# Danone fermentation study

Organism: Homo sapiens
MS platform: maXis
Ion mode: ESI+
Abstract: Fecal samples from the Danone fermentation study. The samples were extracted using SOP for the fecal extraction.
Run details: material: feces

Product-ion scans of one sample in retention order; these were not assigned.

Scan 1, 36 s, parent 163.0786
81.069;56,
84.962;76,
105.034;867,
125.060;76,
126.045;104,
127.074;230,
131.042;62,
134.985;98,
143.054;73,
145.082;65,
149.032;95,
163.075;999

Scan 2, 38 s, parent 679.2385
198.002;31,
201.000;36,
210.920;42,
324.007;32,
337.105;886,
338.108;90,
365.086;47,
365.135;999,
366.047;43,
366.138;428,
367.107;39,
459.004;32,
469.065;33,
532.109;40,
544.030;35,
544.474;72,
547.550;39,
584.079;33

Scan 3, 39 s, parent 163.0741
105.034;856,
106.035;71,
116.044;68,
126.042;74,
127.081;90,
145.044;71,
147.058;90,
148.039;81,
152.031;68,
163.073;999

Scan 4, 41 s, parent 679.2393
208.029;20,
230.009;21,
303.100;22,
337.104;443,
338.105;70,
365.135;999,
366.138;211,
367.179;22,
373.750;21,
418.988;21,
447.817;27,
455.852;20,
469.136;20,
507.249;22,
576.510;21,
622.546;29

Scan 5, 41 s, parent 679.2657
163.045;33,
214.987;24,
293.995;27,
306.978;24,
314.925;24,
337.104;617,
338.108;87,
363.263;24,
365.137;999,
366.138;183,
367.150;54,
436.096;27,
445.965;25,
484.982;28,
495.507;24,
527.495;28,
544.589;24,
554.622;26

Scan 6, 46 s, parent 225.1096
100.088;59,
112.040;67,
112.974;93,
143.074;77,
149.113;64,
155.970;62,
159.969;82,
161.052;103,
171.020;72,
178.063;57,
195.069;59,
195.970;82,
209.078;64,
209.124;62,
216.046;72,
221.008;64,
221.036;64,
225.111;999

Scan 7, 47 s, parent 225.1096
88.882;135,
91.054;88,
133.062;73,
133.090;118,
136.933;91,
165.113;85,
167.097;82,
173.040;76,
178.065;82,
181.090;100,
185.089;109,
206.072;150,
207.061;100,
209.041;100,
209.083;73,
209.147;97,
215.057;85,
225.107;999

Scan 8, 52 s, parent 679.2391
336.982;21,
337.104;676,
338.110;96,
339.105;28,
365.136;999,
366.140;149,
407.242;21,
466.029;22,
469.110;25,
478.106;24,
584.022;23,
642.104;23

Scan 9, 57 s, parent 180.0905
105.035;74,
107.046;66,
126.099;70,
127.052;51,
128.059;107,
137.137;57,
139.009;57,
143.103;103,
144.062;62,
151.070;62,
153.063;51,
156.042;74,
157.027;70,
160.072;82,
162.083;53,
171.086;999,
173.051;66,
180.091;761

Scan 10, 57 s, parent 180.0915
89.094;38,
98.986;30,
109.038;32,
118.044;26,
123.042;30,
124.855;32,
125.096;120,
126.104;34,
131.055;32,
137.042;25,
141.028;31,
143.107;84,
144.111;26,
151.067;70,
162.082;122,
167.062;28,
171.086;999,
180.090;792

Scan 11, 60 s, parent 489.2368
149.061;158,
183.107;74,
187.024;114,
205.040;287,
219.012;79,
235.085;148,
304.110;84,
311.091;67,
311.120;168,
329.096;232,
329.126;999,
330.980;72,
331.126;104,
331.406;69,
339.123;148,
363.143;69,
397.098;74,
450.114;77

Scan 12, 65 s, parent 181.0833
84.961;30,
87.080;36,
95.085;38,
95.978;38,
97.971;100,
99.041;49,
119.083;44,
129.044;51,
137.056;36,
158.969;52,
159.973;57,
162.060;28,
165.109;36,
176.977;33,
181.085;999

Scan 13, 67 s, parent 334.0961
127.038;88,
128.888;21,
131.072;22,
137.061;34,
149.060;999,
150.064;188,
151.072;27,
167.064;30,
176.128;34,
209.117;20,
216.032;21,
218.050;20,
223.112;32,
243.096;20,
275.173;28,
285.049;28,
334.095;97

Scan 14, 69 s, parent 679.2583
149.061;28,
320.052;34,
337.102;602,
338.109;137,
343.087;24,
365.135;999,
366.136;273,
418.925;31,
438.851;21,
453.531;25,
479.952;28,
526.048;28,
526.358;20,
533.073;23

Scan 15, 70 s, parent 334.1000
105.032;84,
109.063;22,
137.059;54,
149.058;999,
150.062;141,
167.074;43,
177.052;30,
223.061;24,
253.027;28,
254.168;24,
255.071;26,
275.134;27,
311.061;20,
315.112;26,
317.120;22

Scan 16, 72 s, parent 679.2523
127.860;24,
178.081;29,
205.042;29,
322.015;26,
335.049;24,
337.102;460,
338.111;111,
348.123;28,
365.044;35,
365.138;999,
366.139;259,
367.147;35,
421.092;24,
457.059;29,
489.013;28,
552.026;35,
558.097;26,
636.021;27

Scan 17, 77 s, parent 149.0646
95.083;84,
105.033;999,
130.028;160,
139.044;76

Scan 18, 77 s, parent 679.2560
118.874;26,
235.064;21,
243.105;29,
263.828;27,
267.056;29,
291.087;22,
336.040;30,
337.106;510,
338.106;107,
365.135;999,
366.139;326,
397.064;20,
521.112;20,
573.554;22

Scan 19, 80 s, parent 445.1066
130.159;66,
139.038;62,
160.994;89,
179.068;64,
215.018;82,
230.992;66,
233.077;297,
234.081;75,
249.044;73,
282.080;73,
284.871;89,
322.073;148,
367.024;82,
379.089;94,
389.106;78,
399.103;66,
402.044;73,
445.111;999

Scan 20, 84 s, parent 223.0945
99.042;37,
105.032;60,
108.087;58,
130.050;62,
133.032;60,
151.041;67,
172.954;53,
179.922;51,
187.081;48,
188.115;41,
195.013;64,
203.080;46,
205.087;64,
205.189;53,
210.082;85,
213.971;71,
223.096;999

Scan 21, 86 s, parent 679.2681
139.036;21,
267.061;25,
337.104;360,
338.110;55,
365.137;999,
366.139;158,
515.499;24,
530.108;20

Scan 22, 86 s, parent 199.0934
97.068;54,
111.080;99,
125.065;56,
134.946;60,
134.993;66,
135.116;82,
135.944;45,
144.988;58,
155.029;47,
158.060;72,
162.095;64,
163.085;47,
165.030;91,
181.086;146,
183.101;173,
190.081;56,
197.127;47,
199.094;999

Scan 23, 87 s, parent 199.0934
83.083;69,
99.047;83,
121.052;57,
140.048;55,
153.058;53,
158.957;73,
165.067;55,
166.060;80,
167.066;55,
168.928;44,
176.977;122,
181.085;124,
181.151;39,
188.041;71,
199.092;999

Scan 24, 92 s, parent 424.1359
123.043;364,
124.049;25,
139.038;539,
140.042;79,
147.045;83,
161.059;49,
165.056;130,
169.047;32,
179.071;25,
189.057;40,
207.066;67,
208.066;24,
223.093;275,
224.099;41,
225.108;70,
274.080;23,
291.085;999,
292.088;239

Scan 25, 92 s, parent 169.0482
84.963;30,
96.012;35,
105.071;50,
109.025;122,
122.070;57,
123.079;119,
126.012;77,
126.031;76,
135.043;45,
138.042;47,
139.042;30,
141.026;36,
141.054;357,
151.077;112,
154.023;33,
155.105;33,
158.050;85,
169.050;999

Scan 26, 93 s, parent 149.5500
95.050;163,
105.033;999,
107.087;74,
109.067;108,
110.997;83,
122.017;61,
123.005;83,
123.064;49,
126.044;221,
130.116;68,
131.997;52,
132.013;120,
138.040;80,
147.026;61

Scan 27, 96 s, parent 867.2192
135.046;63,
238.093;67,
256.052;58,
272.026;72,
291.078;87,
292.085;89,
348.110;63,
365.040;72,
406.033;72,
423.137;96,
445.008;77,
445.055;70,
445.108;999,
446.111;260,
447.115;113,
462.098;70,
587.644;70,
599.146;63

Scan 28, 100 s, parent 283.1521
105.031;69,
106.034;72,
147.080;84,
151.032;93,
165.098;96,
169.911;75,
179.001;69,
181.137;84,
204.040;75,
206.971;75,
215.027;66,
223.085;99,
239.042;72,
255.028;75,
258.910;66,
261.042;69,
267.155;75,
283.151;999

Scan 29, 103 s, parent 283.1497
98.977;87,
101.097;59,
153.082;59,
167.067;63,
169.004;80,
169.034;57,
171.105;68,
177.101;59,
181.095;95,
188.925;68,
195.016;59,
203.056;72,
209.074;65,
224.107;93,
241.074;80,
260.036;59,
265.224;80,
283.150;999

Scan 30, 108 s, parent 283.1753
88.889;67,
89.058;978,
99.114;76,
105.033;130,
107.068;100,
133.086;742,
177.110;287,
178.116;67,
181.066;79,
191.078;72,
199.028;72,
203.074;79,
203.175;67,
207.107;81,
221.133;107,
242.082;86,
270.075;93,
283.172;999

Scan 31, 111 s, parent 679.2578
125.101;38,
138.062;27,
233.063;26,
263.050;27,
337.105;526,
338.103;89,
340.001;31,
351.103;26,
364.994;28,
365.136;999,
366.139;272,
367.137;44,
390.091;25,
417.051;31,
427.138;25,
472.151;25,
477.184;25,
481.070;32

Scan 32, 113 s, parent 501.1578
137.059;196,
148.994;41,
153.052;36,
195.049;35,
203.054;72,
214.077;38,
219.017;47,
258.073;37,
270.088;47,
285.064;47,
302.003;38,
303.118;46,
339.123;47,
362.225;37,
383.035;38,
474.276;37,
499.172;87,
501.160;999

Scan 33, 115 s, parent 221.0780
86.952;90,
99.080;82,
105.040;68,
135.046;101,
146.044;107,
155.044;70,
174.043;101,
179.080;79,
185.081;90,
189.004;84,
193.046;59,
197.042;73,
205.082;73,
205.115;59,
209.011;73,
210.033;73,
216.968;62,
221.077;999

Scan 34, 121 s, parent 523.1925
209.053;20,
209.080;118,
227.043;24,
227.062;22,
261.116;23,
267.120;33,
283.032;29,
291.089;25,
319.168;24,
337.103;999,
338.108;120,
339.112;42,
365.136;36,
371.010;20,
413.139;21,
429.126;26,
502.038;20,
507.496;31

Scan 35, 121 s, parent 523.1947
153.019;27,
163.079;38,
167.074;28,
185.083;51,
187.097;32,
209.076;143,
214.064;29,
267.119;79,
281.139;31,
297.141;34,
316.130;27,
330.081;27,
337.048;51,
337.105;999,
338.110;259,
339.128;49,
393.851;31,
467.168;31

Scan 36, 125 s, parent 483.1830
122.025;41,
151.036;41,
153.034;39,
163.068;35,
178.994;34,
185.085;71,
186.086;34,
210.083;47,
251.127;41,
252.127;109,
267.103;37,
282.103;50,
302.092;39,
337.105;48,
338.110;58,
480.172;52,
481.168;288,
483.184;999

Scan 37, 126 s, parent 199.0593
78.041;54,
95.047;91,
97.027;70,
113.019;54,
113.089;56,
123.042;260,
125.025;175,
139.038;66,
140.047;999,
155.069;933,
158.005;87,
163.109;72,
173.081;385,
176.004;64,
181.118;77,
188.065;66,
197.116;70,
199.058;501

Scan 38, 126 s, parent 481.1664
107.056;61,
153.053;57,
153.139;66,
197.073;59,
227.091;140,
233.075;59,
241.143;87,
251.125;999,
252.130;62,
263.139;59,
267.120;61,
271.093;59,
316.094;64,
317.100;94,
348.111;71,
381.110;71,
394.056;61,
481.163;720

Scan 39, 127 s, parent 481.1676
75.916;86,
137.057;100,
181.052;106,
185.086;153,
209.082;114,
229.073;95,
251.123;276,
252.129;95,
259.069;117,
274.959;109,
281.104;134,
281.126;100,
291.087;106,
313.058;142,
322.120;92,
336.781;100,
411.151;92,
481.170;999

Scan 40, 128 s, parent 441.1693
105.029;406,
134.052;359,
162.978;406,
204.088;359,
213.158;359,
233.043;375,
233.076;640,
233.096;671,
239.089;999,
247.072;749,
285.063;921,
296.866;515,
299.071;390,
311.149;468,
347.128;422,
372.308;406,
421.336;406,
425.233;640

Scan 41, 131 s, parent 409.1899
125.061;106,
129.034;106,
147.047;114,
165.060;148,
189.083;110,
209.080;329,
227.094;227,
251.080;166,
255.071;136,
298.081;159,
302.850;129,
325.113;117,
380.106;125,
389.219;125,
391.197;999,
392.195;295,
407.038;110,
407.193;624

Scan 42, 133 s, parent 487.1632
209.078;499,
210.081;54,
226.027;23,
261.062;28,
272.115;23,
299.114;24,
301.073;999,
302.076;170,
303.067;45,
343.105;22

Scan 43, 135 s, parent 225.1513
93.072;70,
95.084;62,
105.032;55,
119.089;68,
125.054;59,
137.060;62,
147.117;57,
149.101;55,
165.085;70,
167.072;82,
179.156;232,
180.159;55,
181.052;170,
183.072;57,
189.092;98,
207.148;999,
208.152;113,
209.155;76

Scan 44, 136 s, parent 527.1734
149.060;61,
205.121;37,
207.141;47,
223.090;33,
249.116;51,
265.146;41,
267.113;77,
283.116;69,
283.153;43,
317.089;53,
337.095;82,
338.119;52,
339.165;37,
355.969;37,
370.138;33,
383.143;52,
410.119;39,
527.171;999

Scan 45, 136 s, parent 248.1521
112.115;166,
113.078;89,
120.054;309,
128.098;91,
129.140;247,
130.142;86,
145.099;91,
155.117;655,
159.055;75,
173.022;83,
181.062;142,
210.070;124,
221.074;86,
225.093;999,
226.090;236,
227.153;124,
229.204;124,
248.152;910

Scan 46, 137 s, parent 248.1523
91.053;113,
112.113;71,
113.070;115,
119.046;51,
135.041;76,
155.116;430,
179.087;52,
194.974;54,
202.095;73,
208.084;54,
218.140;71,
225.092;999,
226.093;82,
227.108;67,
229.202;411,
235.965;58,
239.106;74,
248.153;639

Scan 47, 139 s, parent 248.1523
84.083;70,
112.110;178,
119.050;90,
120.056;94,
130.079;70,
145.047;80,
147.043;100,
155.121;280,
159.070;102,
179.084;100,
182.071;112,
183.100;78,
215.025;68,
225.059;68,
225.094;999,
229.203;294,
237.125;68,
248.152;661

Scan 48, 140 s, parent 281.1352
99.040;35,
105.033;29,
123.040;28,
123.079;35,
133.008;28,
138.945;29,
153.070;25,
200.120;41,
202.085;33,
215.050;29,
224.056;27,
247.140;28,
259.069;43,
263.092;28,
264.107;26,
265.141;125,
279.106;37,
281.136;999

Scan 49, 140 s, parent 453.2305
87.042;116,
90.968;60,
105.033;74,
123.080;58,
199.104;64,
209.129;80,
225.110;78,
227.073;62,
233.086;74,
282.140;92,
290.157;62,
328.860;90,
371.083;60,
407.133;66,
409.167;62,
435.220;480,
451.212;148,
453.230;999

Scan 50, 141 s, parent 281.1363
99.043;27,
105.033;41,
133.032;29,
183.021;32,
192.112;26,
204.043;29,
205.993;33,
211.938;47,
216.060;38,
219.102;40,
223.128;74,
241.103;27,
252.130;33,
263.235;26,
264.167;27,
265.143;225,
271.071;30,
281.136;999

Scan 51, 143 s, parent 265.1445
93.072;682,
105.033;832,
122.102;549,
165.091;682,
173.130;799,
175.073;599,
183.115;549,
185.097;799,
207.069;566,
209.032;632,
221.082;582,
228.114;699,
229.235;549,
231.149;582,
247.124;882,
248.138;566,
249.119;999,
262.071;549

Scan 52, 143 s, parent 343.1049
105.032;257,
121.105;30,
151.113;32,
163.075;999,
164.079;84,
170.108;30,
181.051;318,
187.073;37,
203.091;40,
239.005;31,
244.982;29,
291.102;61,
298.077;54,
305.066;35,
311.131;48,
323.132;36,
325.082;47,
341.197;41

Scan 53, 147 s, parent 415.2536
89.059;182,
90.062;112,
123.118;156,
133.087;999,
134.091;223,
163.011;114,
177.110;356,
202.107;106,
219.121;101,
229.082;96,
233.079;96,
271.112;99,
304.181;122,
316.054;99,
371.225;130,
385.152;117,
413.211;200,
415.248;960

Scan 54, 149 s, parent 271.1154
109.100;44,
149.070;41,
165.072;57,
173.135;56,
187.094;44,
193.122;44,
195.032;59,
215.128;125,
220.113;45,
229.013;124,
235.134;53,
237.064;68,
237.103;55,
247.027;329,
255.168;43,
262.079;51,
265.035;201,
271.115;999

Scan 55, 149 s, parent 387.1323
123.083;37,
153.027;42,
159.038;39,
161.025;40,
171.033;104,
195.028;75,
211.095;102,
213.047;112,
214.051;65,
215.081;42,
231.054;665,
247.025;105,
249.066;834,
250.064;95,
291.100;38,
330.137;38,
385.214;158,
387.135;999

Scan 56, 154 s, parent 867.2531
156.011;348,
157.016;30,
249.111;128,
250.115;27,
251.124;24,
267.122;59,
285.020;999,
286.023;116,
287.018;297,
288.019;55,
605.222;57,
606.224;27

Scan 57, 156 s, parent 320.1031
97.104;486,
115.055;999,
118.084;434,
151.068;486,
153.073;644,
159.078;500,
160.991;513,
161.095;473,
175.032;447,
181.047;513,
182.086;710,
193.081;447,
236.073;434,
271.049;618,
283.158;644,
293.123;447,
300.209;710,
309.049;526

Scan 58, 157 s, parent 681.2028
89.049;29,
123.044;27,
250.117;52,
337.105;576,
338.107;154,
365.060;26,
365.136;999,
366.138;258,
367.146;83,
367.177;78,
367.225;32,
395.126;29,
424.195;34,
448.215;29,
519.127;29,
519.161;71,
636.215;30,
681.198;288

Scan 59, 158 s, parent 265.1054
84.082;53,
99.041;69,
124.083;57,
133.083;51,
145.066;58,
159.085;81,
169.088;58,
187.065;62,
188.102;51,
189.079;51,
191.112;58,
192.083;55,
199.073;60,
205.089;67,
234.091;57,
249.112;553,
263.123;55,
265.103;999

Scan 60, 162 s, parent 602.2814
124.052;98,
163.077;163,
167.071;703,
168.075;245,
193.085;112,
237.111;202,
251.129;128,
261.113;114,
323.151;107,
345.164;112,
355.156;147,
365.139;242,
405.190;999,
406.196;200,
423.205;694,
424.202;258,
599.218;317,
600.216;147

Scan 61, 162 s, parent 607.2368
169.085;35,
251.131;51,
265.125;39,
267.154;46,
291.089;34,
291.126;46,
293.134;40,
295.152;36,
307.149;82,
337.103;77,
338.110;48,
365.134;103,
367.173;43,
381.150;33,
485.169;44,
604.734;42,
605.234;47,
607.237;999

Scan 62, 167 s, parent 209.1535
99.042;448,
105.035;232,
109.100;295,
110.104;222,
123.080;593,
127.117;201,
149.040;177,
149.061;552,
149.137;153,
151.113;219,
163.073;128,
163.149;177,
167.145;156,
191.113;132,
191.141;239,
193.090;166,
205.998;142,
209.151;999

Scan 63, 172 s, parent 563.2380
181.121;104,
209.123;106,
227.057;294,
245.069;496,
246.083;126,
247.100;270,
263.081;340,
267.158;154,
268.155;126,
285.131;110,
301.095;613,
319.104;911,
320.105;96,
321.129;280,
337.106;428,
371.169;100,
467.770;112,
563.238;999

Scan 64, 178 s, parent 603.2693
209.049;43,
227.059;167,
245.070;341,
246.073;28,
263.080;376,
264.083;46,
281.090;20,
415.164;999,
416.167;216,
417.169;41,
433.173;59

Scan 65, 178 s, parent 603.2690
209.052;32,
227.059;112,
245.070;333,
246.073;36,
263.079;339,
264.084;32,
307.153;22,
415.164;999,
416.168;207,
417.172;55,
433.174;54,
434.182;27

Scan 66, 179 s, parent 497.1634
145.087;41,
157.051;26,
173.063;23,
179.071;23,
181.122;25,
248.080;27,
265.145;38,
293.166;25,
297.111;24,
307.151;187,
308.158;47,
309.162;47,
323.141;26,
337.102;32,
357.116;42,
476.261;28,
495.261;51,
497.163;999

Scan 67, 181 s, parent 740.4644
89.060;212,
133.083;227,
137.058;188,
181.050;290,
205.047;176,
207.066;157,
209.090;176,
229.114;157,
307.152;239,
337.112;376,
365.137;192,
381.220;165,
423.199;172,
429.155;513,
431.162;266,
723.447;282,
724.460;208,
740.473;999

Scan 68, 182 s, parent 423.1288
137.057;105,
165.056;145,
167.072;105,
169.088;122,
180.078;194,
181.050;999,
193.048;228,
197.043;194,
207.066;118,
208.073;589,
209.082;126,
211.060;103,
225.075;513,
226.081;569,
241.069;134,
245.069;110,
421.222;130,
423.127;205

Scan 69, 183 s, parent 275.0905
85.065;65,
94.062;52,
107.048;999,
108.053;127,
117.020;59,
123.050;73,
149.060;65,
161.128;67,
169.045;205,
178.016;67,
181.048;63,
209.157;67,
220.005;59,
230.096;75,
243.100;54,
257.170;54,
267.100;67,
275.089;594

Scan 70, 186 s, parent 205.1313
95.052;105,
111.046;85,
119.038;93,
145.064;91,
165.126;102,
178.122;380,
179.013;108,
181.100;93,
183.051;85,
183.088;82,
185.082;88,
189.045;91,
193.094;96,
194.105;102,
195.051;82,
196.132;131,
201.989;105,
205.129;999

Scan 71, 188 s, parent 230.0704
77.039;15,
95.050;30,
105.033;558,
106.037;95,
145.014;32,
149.059;222,
150.064;145,
160.990;61,
163.028;74,
179.002;115,
181.037;44,
197.012;210,
207.053;53,
212.100;58,
215.023;375,
216.029;31,
225.066;90,
230.071;999

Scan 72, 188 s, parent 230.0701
105.033;616,
106.037;70,
117.000;25,
145.016;18,
149.059;150,
150.062;203,
160.992;67,
163.028;89,
179.002;129,
181.039;84,
197.013;110,
207.052;47,
212.098;22,
215.023;322,
216.023;25,
217.029;24,
225.065;64,
230.070;999

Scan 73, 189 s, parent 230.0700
105.033;532,
149.061;229,
150.062;242,
160.988;92,
163.030;50,
177.001;47,
181.037;47,
182.963;49,
189.056;53,
194.036;58,
197.012;210,
207.060;48,
212.100;93,
212.231;44,
213.103;82,
215.025;371,
225.064;72,
230.072;999

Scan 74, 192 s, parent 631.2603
140.045;55,
153.054;30,
155.074;38,
181.050;999,
182.052;118,
183.058;42,
199.058;85,
217.122;44,
235.134;72,
253.142;162,
271.156;39,
289.169;92,
290.166;29,
317.131;30,
325.096;45,
337.110;38,
343.103;226,
344.104;80
